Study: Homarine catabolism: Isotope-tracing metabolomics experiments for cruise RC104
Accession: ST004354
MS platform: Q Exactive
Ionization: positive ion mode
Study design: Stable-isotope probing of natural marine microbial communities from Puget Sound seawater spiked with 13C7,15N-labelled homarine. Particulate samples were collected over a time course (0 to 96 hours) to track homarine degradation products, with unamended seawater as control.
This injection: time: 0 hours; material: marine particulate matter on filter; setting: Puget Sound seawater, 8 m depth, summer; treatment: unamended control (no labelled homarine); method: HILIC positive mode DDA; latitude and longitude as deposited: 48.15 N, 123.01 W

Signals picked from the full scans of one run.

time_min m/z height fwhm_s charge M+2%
6.70 180.9516 7.0e3 25 - -
6.70 242.0441 6.6e3 14 - -
6.72 352.0466 9.7e3 26 - -
6.72 202.2164 7.7e3 22 - -
6.72 199.9837 7.4e3 22 - -
6.72 272.2580 7.2e3 176 - -
6.75 173.1300 1.0e4 20 - -
6.75 127.1248 9.9e3 22 - -
6.75 131.1624 9.4e3 66 - -
6.75 195.1224 8.5e3 13 - -
6.75 210.0500 8.1e3 32 - -
6.75 156.9331 7.6e3 17 - -
6.75 129.1022 5.8e3 36 - -
6.77 128.1310 4.1e4 26 - -
6.77 205.1182 9.1e3 46 - -
6.80 165.0756 1.3e4 26 - -
6.80 193.0947 7.6e3 236 - -
6.80 149.0597 6.0e3 50 - -
6.82 173.1301 8.8e3 9 - -
6.82 210.1335 8.8e3 29 - -
6.82 189.0950 6.9e3 22 - -
6.82 115.0868 6.2e3 33 - -
6.87 175.1076 1.2e4 23 - -
6.87 126.0775 9.0e3 115 - -
6.87 213.0943 7.5e3 46 - -
6.87 216.0662 6.7e3 58 - -
6.89 196.1080 3.2e4 10 - -
6.89 268.1038 2.1e4 10 - -
6.89 195.1227 1.4e4 13 - -
6.89 142.0862 9.7e3 70 - -
6.89 242.2224 9.2e3 13 - -
6.89 227.1387 7.4e3 33 - -
6.89 128.0706 7.2e3 73 - -
6.89 229.1545 7.1e3 23 - -
6.89 352.2590 7.0e3 45 - -
6.91 195.0878 1.4e4 63 - -
6.91 230.0592 1.1e4 19 - -
6.94 246.1446 1.3e4 106 - -
6.94 289.1755 5.8e3 19 - -
6.97 226.2105 7.7e3 109 - -
6.99 175.0016 1.5e4 19 - -
6.99 240.1089 7.7e3 20 - -
7.01 174.1851 7.5e3 63 - -
7.04 138.0427 2.1e4 19 - -
7.04 195.1224 1.1e4 13 - -
7.04 110.0351 8.2e3 11 - -
7.04 221.1363 5.8e3 37 - -
7.06 162.1123 3.0e4 12 - -
7.06 198.0984 9.5e3 26 - -
7.09 63.0641 7.6e3 70 - -
7.11 347.3052 6.1e3 17 - -
7.13 420.3314 6.3e3 11 - -
7.13 261.1430 6.0e3 11 - -
7.16 250.0795 2.0e4 23 - -
7.16 455.1880 9.7e3 11 - -
7.16 312.9997 6.2e3 13 - -
7.16 140.1069 6.0e3 26 - -
7.18 120.1020 1.1e4 20 - -
7.18 148.0966 9.9e3 20 - -
7.18 149.0134 7.7e3 32 - -
7.18 113.0478 7.7e3 34 - -
7.18 237.1959 6.2e3 65 - -
7.18 324.1048 6.1e3 41 - -
7.21 109.0763 4.1e4 25 - -
7.21 286.1409 1.2e4 11 - -
7.21 236.0730 1.0e4 108 - -
7.21 253.1180 8.4e3 41 - -
7.21 160.9012 6.3e3 34 - -
7.21 222.9654 6.2e3 7 - -
7.21 121.0887 6.1e3 17 - -
7.23 196.0637 1.6e4 20 - -
7.23 84.0813 6.1e3 20 - -
7.25 60.0581 1.1e4 51 - -
7.25 168.9459 1.1e4 59 - -
7.25 246.1099 6.8e3 13 - -
7.27 213.1425 3.9e4 21 - -
7.27 361.1599 1.9e4 20 - -
7.27 140.0106 1.3e4 30 - -
7.30 223.0339 1.8e4 24 - -
7.30 227.1023 1.2e4 25 - -
7.30 110.0715 1.2e4 207 - -
7.30 208.0967 1.1e4 30 - -
7.30 288.1515 7.1e3 24 - -
7.32 98.9845 3.0e4 56 - -
7.32 206.0456 1.1e4 18 - -
7.32 78.0805 9.3e3 18 - -
7.32 213.0933 9.3e3 18 - -
7.32 245.0159 8.2e3 32 - -
7.32 188.9414 8.0e3 17 - -
7.32 93.0343 7.6e3 11 - -
7.32 708.5101 6.9e3 22 - -
7.32 286.3938 6.8e3 13 - -
7.32 283.9024 6.7e3 11 - -
7.32 226.1035 6.3e3 25 - -
7.32 212.1643 6.1e3 16 - -
7.32 148.0343 6.1e3 37 - -
7.34 184.8888 1.1e4 66 - -
7.34 111.0393 1.1e4 39 - -
7.34 167.0468 9.1e3 20 - -
7.34 198.1123 8.9e3 69 - -
7.34 123.0553 6.7e3 28 - -
7.37 270.1207 1.6e4 22 - -
7.37 269.1129 1.2e4 17 - -
7.37 301.1389 8.4e3 32 - -
7.37 151.0865 7.4e3 39 - -
7.37 234.9176 6.9e3 33 - -
7.37 98.0604 6.8e3 20 - -
7.37 272.1423 6.1e3 11 - -
7.39 144.9273 4.1e4 107 - -
7.39 151.1440 3.4e4 13 - -
7.39 226.1071 1.3e4 46 - -
7.39 126.0662 8.6e3 28 - -
7.39 319.0417 7.4e3 34 - -
7.39 241.0816 6.6e3 14 - -
7.39 83.2571 6.6e3 13 - -
7.39 116.1265 6.2e3 17 - -
7.41 148.0966 2.9e4 12 - -
7.41 286.1413 2.6e4 20 - -
7.41 197.0919 2.0e4 20 - -
7.41 229.1215 1.3e4 21 - -
7.41 311.1404 9.8e3 18 - -
7.41 180.1089 7.8e3 58 - -
7.41 146.0810 7.4e3 83 - -
7.41 96.0641 6.2e3 30 - -
7.41 88.0955 5.9e3 10 - -
7.43 251.1024 2.2e4 25 - -
7.43 206.0249 1.6e4 92 - -
7.43 202.9214 9.6e3 37 - -
7.43 156.1382 5.9e3 11 - -
7.46 143.1542 1.2e4 66 - -
7.46 104.1073 1.1e4 42 - -
7.46 106.9718 1.1e4 15 - -
7.46 161.9987 1.1e4 24 - -
7.46 213.0941 9.6e3 23 - -
7.46 150.1124 9.3e3 20 - -
7.46 195.1224 8.6e3 8 - -
7.46 245.0952 8.5e3 25 - -
7.46 289.1754 6.3e3 22 - -
7.48 493.3267 7.9e3 22 - -
7.51 257.1492 2.1e4 70 - -
7.51 78.9562 1.9e4 96 - -
7.51 136.9461 9.0e3 15 - -
7.51 122.9698 8.8e3 26 - -
7.51 143.0814 7.2e3 18 - -
7.51 155.1177 6.7e3 25 - -
7.51 318.1545 6.6e3 13 - -
7.51 304.2840 6.2e3 15 - -
7.51 216.0662 6.0e3 24 - -
7.51 174.1851 5.9e3 17 - -
7.53 94.5458 2.8e4 31 - -
7.53 134.0324 1.9e4 14 - -
7.53 235.0901 1.3e4 23 - -
7.53 284.1318 9.7e3 21 - -
7.53 170.1287 8.3e3 63 - -
7.53 356.1908 8.2e3 18 - -
7.53 103.0506 6.8e3 13 - -
7.53 211.1691 6.7e3 10 - -
7.53 126.0914 6.6e3 64 - -
7.55 244.1112 1.8e4 21 - -
7.55 215.0886 1.1e4 29 - -
7.55 195.1221 9.0e3 10 - -
7.55 164.9812 8.7e3 52 - -
7.55 225.1230 7.3e3 17 - -
7.55 334.3098 7.0e3 17 - -
7.55 182.0314 6.8e3 8 - -
7.58 236.1241 9.2e3 19 - -
7.58 181.1627 8.3e3 13 - -
7.58 352.2589 7.5e3 29 - -
7.58 428.2748 7.4e3 18 - -
7.58 259.1690 6.9e3 26 - -
7.60 147.0803 8.6e3 86 - -
7.60 68.0501 8.5e3 114 - -
7.60 168.0688 7.6e3 71 - -
7.62 196.0802 8.6e3 57 - -
7.62 275.1751 7.4e3 14 - -
7.62 198.1235 6.8e3 9 - -
7.62 158.0963 6.0e3 14 - -
7.65 225.0205 6.0e3 10 - -
7.67 114.0552 1.2e4 17 - -
7.67 137.9801 7.8e3 42 - -
7.69 122.5472 2.0e4 85 - -
7.69 118.0714 1.3e4 8 - -
7.71 192.1229 1.9e4 22 - -
7.71 231.9289 1.3e4 30 - -
7.71 193.1546 1.3e4 18 - -
7.71 221.1363 7.6e3 12 - -
7.71 237.1958 7.3e3 7 - -
7.71 206.1386 6.9e3 18 - -
7.73 184.1331 1.3e4 12 - -
7.73 340.0283 1.1e4 14 - -
7.73 184.1806 7.9e3 5 - -
7.76 118.1095 3.8e4 14 - -
7.76 183.0763 3.2e4 14 - -
7.76 60.0451 2.6e4 21 - -
7.76 137.0266 2.1e4 21 - -
7.76 244.1178 1.4e4 22 - -
7.76 185.0770 1.2e4 43 - -
7.76 165.0637 9.9e3 29 - -
7.76 73.0848 9.3e3 42 - -
7.76 153.0505 8.1e3 62 - -
